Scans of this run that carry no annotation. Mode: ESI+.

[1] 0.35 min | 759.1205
BEGIN PEAKS
121.0640 : 0.33
122.0670 : 0.03
138.0914 : 0.19
622.0280 : 1.00
623.0323 : 0.13
624.0326 : 0.03
END PEAKS

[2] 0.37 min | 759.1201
BEGIN PEAKS
121.0639 : 0.29
122.0683 : 0.03
138.0914 : 0.21
622.0266 : 1.00
623.0292 : 0.14
624.0389 : 0.02
END PEAKS

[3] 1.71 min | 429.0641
BEGIN PEAKS
178.0486 : 0.23
190.0170 : 0.27
196.0592 : 0.39
208.0274 : 0.49
226.0388 : 0.37
234.0075 : 0.32
239.0283 : 0.23
252.0179 : 0.59
261.0226 : 0.16
270.0277 : 0.55
271.0310 : 0.08
288.0377 : 0.12
332.0327 : 0.15
341.0799 : 0.19
359.0892 : 0.09
367.0623 : 0.25
368.0590 : 0.09
385.0717 : 1.00
386.0700 : 0.12
403.0787 : 0.31
411.0444 : 0.08
429.0621 : 0.33
END PEAKS

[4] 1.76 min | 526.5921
BEGIN PEAKS
178.0479 : 0.18
196.0609 : 0.59
197.0654 : 0.21
234.0130 : 0.12
252.0190 : 0.56
261.0214 : 0.09
262.0079 : 0.16
332.0353 : 1.00
341.0382 : 0.39
342.0407 : 0.09
433.8020 : 0.09
446.0271 : 0.10
447.0566 : 0.10
466.9972 : 0.13
479.0417 : 0.11
485.0131 : 0.12
503.0278 : 0.17
END PEAKS

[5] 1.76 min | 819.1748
BEGIN PEAKS
270.0245 : 0.04
359.0936 : 0.03
385.0690 : 0.11
403.0802 : 0.15
404.0895 : 0.03
429.0597 : 0.49
430.0645 : 0.10
431.0706 : 0.03
447.0709 : 1.00
448.0730 : 0.23
449.0706 : 0.04
465.0860 : 0.02
624.1152 : 0.02
END PEAKS

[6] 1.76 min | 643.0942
BEGIN PEAKS
196.0591 : 0.11
218.0450 : 0.14
369.0192 : 0.05
383.0311 : 0.07
427.0150 : 0.05
445.0351 : 0.51
446.0337 : 0.15
447.0331 : 0.05
448.0323 : 1.00
448.0940 : 0.05
448.5322 : 0.34
449.0350 : 0.17
449.5428 : 0.05
451.0332 : 0.19
463.0473 : 0.08
469.0500 : 0.19
470.0539 : 0.07
END PEAKS

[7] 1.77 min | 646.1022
BEGIN PEAKS
196.0613 : 0.04
218.0429 : 0.09
274.0003 : 0.03
360.0121 : 0.05
369.0194 : 0.03
371.0254 : 0.06
441.0444 : 0.03
448.0339 : 0.46
448.1382 : 0.03
448.4919 : 0.03
448.5345 : 0.19
449.0326 : 0.18
450.0365 : 0.07
450.5320 : 0.06
451.0414 : 0.18
452.0479 : 0.07
457.0554 : 0.03
469.0508 : 0.06
644.0109 : 1.00
END PEAKS

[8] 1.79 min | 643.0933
BEGIN PEAKS
218.0403 : 0.09
255.9795 : 0.06
351.0104 : 0.08
369.0113 : 0.09
383.0360 : 0.07
407.0566 : 0.06
445.0330 : 0.50
446.0373 : 0.19
448.0324 : 1.00
448.5359 : 0.41
450.0366 : 0.16
451.0474 : 0.44
452.0519 : 0.09
467.0256 : 0.08
469.0476 : 0.32
END PEAKS

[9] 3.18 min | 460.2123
BEGIN PEAKS
123.0659 : 0.04
124.0742 : 0.04
126.0898 : 0.06
138.0910 : 0.21
225.1078 : 0.02
240.0848 : 0.02
278.1012 : 0.03
281.0908 : 0.09
286.0740 : 0.08
287.0899 : 0.04
299.1031 : 1.00
300.1050 : 0.22
303.0942 : 0.04
304.0836 : 0.10
317.1136 : 0.75
318.1152 : 0.11
427.5017 : 0.02
442.2060 : 0.02
458.1971 : 0.02
END PEAKS

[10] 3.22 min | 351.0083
BEGIN PEAKS
84.9593 : 0.06
86.0979 : 0.07
120.0817 : 0.06
151.0124 : 0.05
188.1023 : 0.05
189.1105 : 0.06
256.0288 : 0.05
267.0493 : 0.06
277.2175 : 0.06
289.0815 : 0.06
311.0757 : 0.06
333.1216 : 1.00
334.1242 : 0.25
335.1293 : 0.10
END PEAKS

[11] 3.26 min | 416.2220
BEGIN PEAKS
108.0449 : 0.05
138.0934 : 0.06
188.9107 : 0.05
213.1026 : 0.05
255.1133 : 0.20
273.1242 : 1.00
274.1248 : 0.16
285.0424 : 0.05
334.1155 : 0.05
416.2186 : 0.05
END PEAKS

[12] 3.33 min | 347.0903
BEGIN PEAKS
80.9466 : 0.03
92.0492 : 0.03
120.0444 : 0.23
135.0329 : 0.02
148.0397 : 1.00
149.0408 : 0.07
151.0161 : 0.02
166.0496 : 0.38
167.0501 : 0.10
255.0784 : 0.04
264.0206 : 0.03
END PEAKS

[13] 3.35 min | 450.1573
BEGIN PEAKS
190.9834 : 0.04
224.0668 : 0.06
255.0764 : 0.05
262.0774 : 0.06
280.0652 : 0.07
283.0729 : 0.05
284.0757 : 0.05
291.0620 : 0.04
336.0956 : 0.04
354.1041 : 0.04
374.9525 : 0.05
390.1064 : 0.19
393.0720 : 0.05
402.0573 : 0.05
402.1712 : 0.04
405.0934 : 0.05
416.0931 : 0.05
418.1059 : 1.00
435.1369 : 0.06
436.1144 : 0.50
437.1093 : 0.05
END PEAKS

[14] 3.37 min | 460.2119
BEGIN PEAKS
83.0836 : 0.04
96.0820 : 0.03
124.9893 : 0.03
126.0905 : 0.08
164.0677 : 0.03
281.0935 : 0.14
282.1025 : 0.03
299.1032 : 1.00
300.1053 : 0.33
317.1131 : 1.00
318.1160 : 0.26
319.1096 : 0.04
446.3267 : 0.08
460.2103 : 0.06
END PEAKS

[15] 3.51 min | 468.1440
BEGIN PEAKS
214.0747 : 0.06
224.0336 : 0.05
243.0860 : 0.04
256.0819 : 0.05
268.0801 : 0.04
357.0755 : 0.06
360.0903 : 0.04
374.0704 : 0.05
375.0710 : 0.06
379.1171 : 0.04
393.0904 : 0.05
404.1284 : 0.06
414.1076 : 0.16
415.1043 : 0.05
430.1030 : 0.05
432.1199 : 0.94
433.1229 : 0.34
434.1287 : 0.04
450.1306 : 1.00
451.1324 : 0.38
452.1357 : 0.07
468.1415 : 0.29
END PEAKS

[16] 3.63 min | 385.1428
BEGIN PEAKS
223.0088 : 0.02
265.0585 : 0.13
291.0455 : 0.02
294.0613 : 0.04
305.1274 : 0.11
321.1282 : 0.08
323.1392 : 0.04
332.2202 : 0.02
349.1184 : 1.00
350.1239 : 0.29
351.1227 : 0.05
352.0942 : 0.03
367.1302 : 0.31
368.1343 : 0.05
END PEAKS

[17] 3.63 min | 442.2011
BEGIN PEAKS
110.0697 : 0.09
138.0894 : 0.13
206.0781 : 0.07
225.0620 : 0.08
259.1139 : 0.07
261.0851 : 0.07
267.0792 : 0.09
268.0842 : 0.07
285.0865 : 0.31
286.0941 : 0.11
287.0994 : 0.09
299.1039 : 0.13
303.0984 : 0.20
304.0955 : 0.09
305.1089 : 0.09
379.1637 : 0.18
388.1696 : 0.08
397.1788 : 0.07
406.1773 : 1.00
407.1772 : 0.33
424.1903 : 0.62
425.1870 : 0.25
END PEAKS

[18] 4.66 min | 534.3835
BEGIN PEAKS
121.0656 : 0.05
161.0943 : 0.05
164.1061 : 0.04
255.2194 : 0.04
281.2299 : 0.11
282.2259 : 0.04
299.2363 : 0.28
300.2408 : 0.10
317.2483 : 0.20
318.2507 : 0.06
427.3160 : 0.22
428.3286 : 0.08
456.3434 : 0.20
457.3462 : 0.06
474.3593 : 1.00
475.2834 : 0.03
475.3636 : 0.25
476.3570 : 0.10
516.3651 : 0.11
517.3710 : 0.06
518.3922 : 0.04
534.3818 : 0.42
END PEAKS

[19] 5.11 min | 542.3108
BEGIN PEAKS
162.1084 : 0.09
236.0909 : 0.05
255.0122 : 0.05
325.2508 : 0.06
331.0674 : 0.07
436.0809 : 0.06
467.0799 : 0.06
490.3020 : 0.05
492.0815 : 0.40
493.0867 : 0.08
510.0942 : 1.00
511.1049 : 0.10
528.1016 : 0.82
529.1088 : 0.06
END PEAKS

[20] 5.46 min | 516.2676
BEGIN PEAKS
271.1125 : 0.04
429.2318 : 0.21
430.2266 : 0.12
431.2479 : 0.05
447.2451 : 0.37
448.2541 : 0.09
465.2515 : 1.00
466.2541 : 0.44
467.2666 : 0.05
493.2499 : 0.05
END PEAKS

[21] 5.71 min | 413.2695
BEGIN PEAKS
136.9263 : 0.04
169.1015 : 0.06
370.8751 : 0.05
411.2506 : 1.00
413.2672 : 0.81
END PEAKS

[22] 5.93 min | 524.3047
BEGIN PEAKS
119.0863 : 0.11
133.1021 : 0.16
136.0399 : 0.16
145.0993 : 0.28
147.1152 : 0.58
149.1305 : 0.14
154.0483 : 0.15
159.1147 : 0.11
197.1320 : 0.11
201.1627 : 0.13
213.1647 : 0.23
215.1761 : 0.13
307.2410 : 0.14
309.2586 : 0.67
310.2611 : 0.11
325.2530 : 1.00
326.2570 : 0.40
335.2363 : 0.15
337.2518 : 0.24
353.2471 : 0.25
355.2633 : 0.30
371.2585 : 0.22
END PEAKS

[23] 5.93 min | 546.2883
BEGIN PEAKS
335.8322 : 0.04
354.4224 : 0.03
492.0734 : 0.05
510.0946 : 0.11
511.0885 : 0.03
528.1038 : 0.12
528.2694 : 0.15
529.1137 : 0.03
529.2783 : 0.08
530.2908 : 0.06
531.2906 : 0.08
532.3010 : 0.03
546.2835 : 1.00
END PEAKS

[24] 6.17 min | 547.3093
BEGIN PEAKS
274.0161 : 0.06
321.2617 : 0.09
339.2627 : 0.06
340.2693 : 0.08
492.3070 : 1.00
493.3130 : 0.38
494.3172 : 0.07
510.0877 : 0.06
510.3242 : 0.10
511.2847 : 0.05
520.2899 : 0.23
520.7888 : 0.17
521.2936 : 0.15
528.1017 : 0.19
528.3035 : 0.06
528.7836 : 0.08
529.2905 : 0.18
530.2938 : 0.07
532.2995 : 0.67
533.3051 : 0.19
538.3044 : 0.10
547.3036 : 0.15
END PEAKS

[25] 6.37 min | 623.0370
BEGIN PEAKS
289.9473 : 0.05
290.9256 : 0.04
331.9536 : 0.13
351.9588 : 0.06
353.9550 : 0.05
393.9685 : 0.11
395.9666 : 0.04
413.9797 : 0.08
415.9688 : 0.10
455.9867 : 0.20
475.9951 : 0.16
477.9891 : 0.34
540.0062 : 0.97
541.0054 : 0.11
558.0155 : 0.31
623.0323 : 1.00
END PEAKS

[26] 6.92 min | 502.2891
BEGIN PEAKS
83.0855 : 0.02
397.2425 : 0.20
398.2392 : 0.11
415.2518 : 0.50
416.2551 : 0.10
417.2614 : 0.03
433.2618 : 0.62
434.2654 : 0.22
435.2632 : 0.03
451.2732 : 1.00
452.2755 : 0.20
453.2754 : 0.05
469.2863 : 0.03
END PEAKS

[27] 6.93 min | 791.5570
BEGIN PEAKS
315.1551 : 0.05
399.2862 : 0.06
415.2483 : 0.32
417.2601 : 0.09
433.2638 : 0.56
434.2678 : 0.10
450.9455 : 0.05
451.2732 : 1.00
452.2758 : 0.31
654.8170 : 0.06
791.5525 : 0.80
END PEAKS

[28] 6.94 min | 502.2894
BEGIN PEAKS
397.2419 : 0.19
398.2424 : 0.08
415.2515 : 0.60
416.2609 : 0.16
417.2501 : 0.04
433.2616 : 0.76
434.2647 : 0.18
435.2675 : 0.04
435.2968 : 0.06
451.2741 : 1.00
452.2765 : 0.21
453.2823 : 0.05
454.2854 : 0.04
457.2725 : 0.03
469.2930 : 0.07
479.2677 : 0.04
END PEAKS

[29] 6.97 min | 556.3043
BEGIN PEAKS
398.2256 : 0.03
403.2824 : 0.04
413.2078 : 0.04
512.3112 : 0.08
513.3113 : 0.11
556.3004 : 1.00
END PEAKS

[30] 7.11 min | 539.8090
BEGIN PEAKS
219.0033 : 0.06
419.7166 : 0.06
434.3326 : 0.06
468.0150 : 0.07
475.1869 : 0.06
480.2623 : 0.07
481.2682 : 0.08
539.8063 : 1.00
END PEAKS

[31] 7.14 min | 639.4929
BEGIN PEAKS
321.2113 : 0.11
339.2205 : 0.71
340.2235 : 0.15
357.2308 : 1.00
358.2342 : 0.23
359.2344 : 0.03
375.2416 : 0.54
376.2457 : 0.07
377.2477 : 0.02
639.4879 : 0.33
END PEAKS

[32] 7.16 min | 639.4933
BEGIN PEAKS
321.2092 : 0.10
322.2140 : 0.03
339.2205 : 0.65
340.2236 : 0.14
357.2306 : 1.00
358.2343 : 0.24
359.2360 : 0.03
375.2414 : 0.56
376.2467 : 0.12
639.4870 : 0.27
END PEAKS

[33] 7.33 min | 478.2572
BEGIN PEAKS
95.0851 : 0.03
109.0988 : 0.04
123.0408 : 0.04
152.1137 : 0.03
165.0915 : 0.06
189.0143 : 0.02
219.1259 : 0.02
251.0487 : 0.03
337.2057 : 0.14
343.2202 : 0.23
344.2269 : 0.05
355.2154 : 0.19
356.2189 : 0.09
373.2270 : 0.18
374.2337 : 0.03
416.2556 : 0.10
434.2631 : 1.00
435.2655 : 0.23
436.2674 : 0.07
446.2664 : 0.02
459.1733 : 0.05
478.2545 : 0.06
END PEAKS

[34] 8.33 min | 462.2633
BEGIN PEAKS
202.9067 : 0.05
299.0700 : 0.07
418.2668 : 1.00
419.2741 : 0.32
462.2579 : 0.48
END PEAKS

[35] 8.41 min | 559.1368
BEGIN PEAKS
357.0773 : 0.04
496.2378 : 0.03
559.1302 : 1.00
END PEAKS

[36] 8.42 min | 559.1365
BEGIN PEAKS
73.0462 : 0.03
123.0798 : 0.04
224.0628 : 0.04
287.0046 : 0.02
292.0134 : 0.02
299.0559 : 0.02
357.0698 : 0.03
518.1945 : 0.02
559.1311 : 1.00
END PEAKS

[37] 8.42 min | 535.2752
BEGIN PEAKS
73.0460 : 0.18
167.0534 : 0.08
207.0307 : 0.14
223.0616 : 0.20
225.0429 : 0.26
227.0426 : 0.08
266.9963 : 0.31
269.0021 : 0.07
281.0521 : 0.10
285.0103 : 0.43
285.0632 : 0.11
286.0143 : 0.07
299.0633 : 0.36
301.0552 : 0.12
338.0397 : 0.06
355.0699 : 0.55
356.0689 : 0.09
371.0992 : 0.09
395.1334 : 0.06
435.2409 : 0.06
447.2220 : 0.14
535.2690 : 1.00
END PEAKS

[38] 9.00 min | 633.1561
BEGIN PEAKS
223.0590 : 0.02
225.0594 : 0.01
226.9613 : 0.01
267.0059 : 0.02
268.9989 : 0.01
285.0094 : 0.01
287.0063 : 0.01
299.0614 : 0.01
300.0580 : 0.01
322.1873 : 0.01
343.0161 : 0.01
356.0700 : 0.02
357.0635 : 0.02
358.0688 : 0.03
374.0992 : 0.01
631.4464 : 0.01
633.1516 : 1.00
END PEAKS

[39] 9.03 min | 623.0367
BEGIN PEAKS
289.9432 : 0.09
331.9552 : 0.15
351.9593 : 0.04
353.9565 : 0.04
373.9575 : 0.06
393.9702 : 0.17
395.9687 : 0.11
411.9896 : 0.04
413.9774 : 0.09
415.9714 : 0.11
416.9644 : 0.05
455.9854 : 0.22
457.9838 : 0.08
475.9917 : 0.33
477.9887 : 0.34
478.9890 : 0.05
540.0083 : 0.94
541.0108 : 0.09
558.0174 : 0.37
623.0325 : 1.00
END PEAKS

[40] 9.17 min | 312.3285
BEGIN PEAKS
81.0678 : 0.05
83.0838 : 0.07
88.0751 : 0.17
97.1004 : 0.08
102.0905 : 0.08
111.1198 : 0.07
116.1093 : 0.06
130.1205 : 0.07
172.1708 : 0.06
200.2016 : 0.08
228.2324 : 0.06
312.3278 : 1.00
END PEAKS

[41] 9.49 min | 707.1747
BEGIN PEAKS
123.0366 : 0.01
149.0435 : 0.01
223.0611 : 0.03
225.0628 : 0.02
266.9969 : 0.01
284.8121 : 0.02
287.0079 : 0.01
309.1382 : 0.01
342.7817 : 0.01
355.0672 : 0.02
356.0788 : 0.01
357.0675 : 0.03
547.6582 : 0.01
703.5303 : 0.01
707.1711 : 1.00
END PEAKS

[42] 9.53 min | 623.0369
BEGIN PEAKS
184.8884 : 0.05
289.9397 : 0.07
290.9218 : 0.06
331.9486 : 0.04
351.9570 : 0.07
393.9724 : 0.19
395.9677 : 0.06
413.9742 : 0.10
415.9718 : 0.15
455.9872 : 0.14
457.9847 : 0.05
475.9967 : 0.17
477.9873 : 0.34
478.9864 : 0.09
540.0062 : 0.94
541.0066 : 0.12
558.0193 : 0.34
623.0320 : 1.00
END PEAKS

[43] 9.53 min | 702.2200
BEGIN PEAKS
184.8873 : 0.12
193.0823 : 0.13
223.0604 : 0.40
225.0413 : 0.18
266.9947 : 0.23
281.0534 : 0.19
284.8116 : 0.12
285.0142 : 0.23
285.9973 : 0.15
297.0815 : 0.12
299.0596 : 0.38
341.0168 : 0.23
342.7768 : 0.11
355.0703 : 1.00
356.0696 : 0.20
357.0675 : 0.16
359.0323 : 0.38
371.1022 : 0.26
429.0960 : 0.18
430.0890 : 0.12
446.1071 : 0.12
END PEAKS

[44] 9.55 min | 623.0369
BEGIN PEAKS
291.9386 : 0.05
331.9503 : 0.08
351.9608 : 0.07
353.9555 : 0.05
393.9671 : 0.14
413.9745 : 0.07
415.9759 : 0.11
455.9841 : 0.10
457.9809 : 0.06
475.9937 : 0.18
477.9869 : 0.36
478.9895 : 0.06
540.0067 : 0.81
541.0071 : 0.10
558.0173 : 0.23
559.0218 : 0.07
623.0342 : 1.00
END PEAKS

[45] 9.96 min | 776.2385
BEGIN PEAKS
73.0450 : 0.09
149.0410 : 0.07
223.0648 : 0.36
225.0455 : 0.09
281.0507 : 0.15
282.0523 : 0.09
297.0811 : 0.15
299.0617 : 0.20
300.0594 : 0.09
341.0148 : 0.11
355.0678 : 1.00
356.0667 : 0.22
357.0704 : 0.27
359.0276 : 0.35
371.1027 : 0.35
372.1050 : 0.20
429.0893 : 0.36
430.0881 : 0.21
431.0868 : 0.17
445.1197 : 0.14
446.1240 : 0.08
447.1203 : 0.08
END PEAKS

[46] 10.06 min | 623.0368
BEGIN PEAKS
288.9325 : 0.04
289.9445 : 0.05
311.9421 : 0.04
331.9501 : 0.06
351.9573 : 0.05
373.9638 : 0.07
393.9714 : 0.13
395.9671 : 0.04
413.9810 : 0.06
415.9730 : 0.10
455.9856 : 0.11
457.9866 : 0.05
475.9979 : 0.14
477.9887 : 0.24
540.0062 : 0.78
541.0129 : 0.04
558.0184 : 0.21
623.0323 : 1.00
END PEAKS

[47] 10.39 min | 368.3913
BEGIN PEAKS
83.0841 : 0.04
88.0752 : 0.06
93.0703 : 0.04
95.0850 : 0.08
102.0897 : 0.06
103.0941 : 0.04
114.0894 : 0.04
116.1088 : 0.13
123.0393 : 0.04
135.1173 : 0.06
144.1358 : 0.07
145.1062 : 0.04
179.0644 : 0.04
256.2612 : 0.08
279.1572 : 0.04
312.3278 : 0.04
366.1956 : 0.05
368.3903 : 1.00
END PEAKS

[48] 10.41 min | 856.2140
BEGIN PEAKS
223.0629 : 0.15
297.0889 : 0.06
298.0819 : 0.06
299.0602 : 0.13
301.0589 : 0.08
355.0727 : 0.31
356.0675 : 0.25
357.0681 : 0.57
359.0707 : 0.08
360.0328 : 0.10
362.0298 : 0.06
371.1040 : 0.15
372.1051 : 0.24
373.1037 : 0.25
374.0966 : 0.06
429.0873 : 0.07
430.0858 : 0.06
431.0834 : 0.19
432.0840 : 0.08
446.1255 : 0.07
447.1223 : 0.08
856.2132 : 1.00
END PEAKS

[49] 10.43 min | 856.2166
BEGIN PEAKS
73.0464 : 0.09
149.0443 : 0.11
223.0641 : 0.20
297.0892 : 0.12
299.0798 : 0.09
300.0655 : 0.11
355.0691 : 0.26
356.0735 : 0.41
357.0661 : 0.33
360.0284 : 0.08
361.0255 : 0.13
362.0191 : 0.09
371.1006 : 0.18
373.1003 : 0.28
374.1007 : 0.15
429.0910 : 0.17
430.0922 : 0.15
431.0854 : 0.20
446.1230 : 0.11
447.1183 : 0.20
448.1168 : 0.11
856.2056 : 1.00
END PEAKS

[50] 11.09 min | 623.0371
BEGIN PEAKS
90.9761 : 0.11
165.1284 : 0.11
216.9226 : 0.09
226.9453 : 0.11
252.9379 : 0.09
290.9259 : 0.12
295.0538 : 0.10
317.0065 : 0.14
351.9632 : 0.11
393.1921 : 0.12
393.9662 : 0.09
476.0004 : 0.11
477.9844 : 0.10
540.0041 : 0.78
558.0211 : 0.21
621.3046 : 0.10
621.4051 : 0.15
623.0349 : 1.00
END PEAKS

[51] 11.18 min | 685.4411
BEGIN PEAKS
80.9460 : 0.03
175.0327 : 0.02
205.0444 : 0.03
216.9235 : 0.03
226.9533 : 0.06
683.6247 : 0.02
685.4372 : 1.00
END PEAKS

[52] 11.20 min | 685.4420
BEGIN PEAKS
226.9477 : 0.01
553.3318 : 0.01
683.3832 : 0.01
683.6059 : 0.01
685.4377 : 1.00
END PEAKS

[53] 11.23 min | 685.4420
BEGIN PEAKS
685.4366 : 1.00
END PEAKS

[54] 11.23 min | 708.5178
BEGIN PEAKS
80.9473 : 0.04
132.9877 : 0.05
158.9667 : 0.06
226.9456 : 0.04
495.2669 : 0.40
496.2710 : 0.08
551.3294 : 0.75
552.3288 : 0.34
553.3370 : 0.05
607.3927 : 1.00
608.3949 : 0.31
609.4019 : 0.09
621.1186 : 0.04
663.4564 : 0.70
664.4596 : 0.29
665.4637 : 0.16
END PEAKS

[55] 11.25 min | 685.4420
BEGIN PEAKS
685.4370 : 1.00
END PEAKS

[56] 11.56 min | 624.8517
BEGIN PEAKS
193.0879 : 0.02
200.9539 : 0.03
216.9234 : 0.03
218.9180 : 0.03
226.9522 : 0.13
235.1266 : 0.02
325.1609 : 0.03
352.8938 : 0.03
354.8929 : 0.02
362.9261 : 0.03
622.0292 : 1.00
623.0320 : 0.13
623.3241 : 0.04
END PEAKS

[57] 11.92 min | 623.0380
BEGIN PEAKS
148.9769 : 0.22
158.9619 : 0.39
200.9548 : 0.27
216.9207 : 0.46
226.9515 : 0.97
238.9847 : 0.22
246.9658 : 0.22
284.9554 : 0.21
352.9773 : 0.19
457.9819 : 0.20
540.0073 : 0.98
558.0206 : 0.35
623.0313 : 1.00
END PEAKS

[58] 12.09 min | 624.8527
BEGIN PEAKS
90.9774 : 0.03
158.9635 : 0.04
200.9518 : 0.03
216.9212 : 0.10
218.9202 : 0.05
226.9522 : 0.14
331.9664 : 0.02
393.9733 : 0.03
415.9730 : 0.03
477.9893 : 0.03
540.0060 : 0.11
558.0137 : 0.03
622.0278 : 1.00
623.0272 : 0.18
END PEAKS

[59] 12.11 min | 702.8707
BEGIN PEAKS
90.9762 : 0.07
158.9639 : 0.22
200.9522 : 0.02
226.9511 : 1.00
291.9100 : 0.02
294.9388 : 0.11
362.9242 : 0.24
430.9135 : 0.11
498.9002 : 0.04
END PEAKS

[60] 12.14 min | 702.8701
BEGIN PEAKS
90.9759 : 0.06
158.9631 : 0.16
226.9509 : 1.00
227.9548 : 0.04
294.9366 : 0.08
362.9264 : 0.22
430.9099 : 0.09
END PEAKS

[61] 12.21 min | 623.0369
BEGIN PEAKS
168.0004 : 0.04
214.9187 : 0.05
289.9435 : 0.05
331.9543 : 0.06
351.9606 : 0.08
353.9535 : 0.04
371.9686 : 0.05
373.9695 : 0.05
393.9713 : 0.20
413.9777 : 0.09
415.9727 : 0.11
455.9846 : 0.07
475.9908 : 0.11
477.9863 : 0.29
478.9956 : 0.05
495.9980 : 0.04
540.0060 : 0.87
541.0088 : 0.13
558.0146 : 0.17
623.0332 : 1.00
END PEAKS

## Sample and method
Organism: Homo sapiens
Instrument: maXis
Preparation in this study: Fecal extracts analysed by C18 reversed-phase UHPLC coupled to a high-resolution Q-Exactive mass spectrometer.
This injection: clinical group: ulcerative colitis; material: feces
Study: IBD Severity Part 2 Human Samples
Keywords: Human, IBD, Fecal, Serum
MassIVE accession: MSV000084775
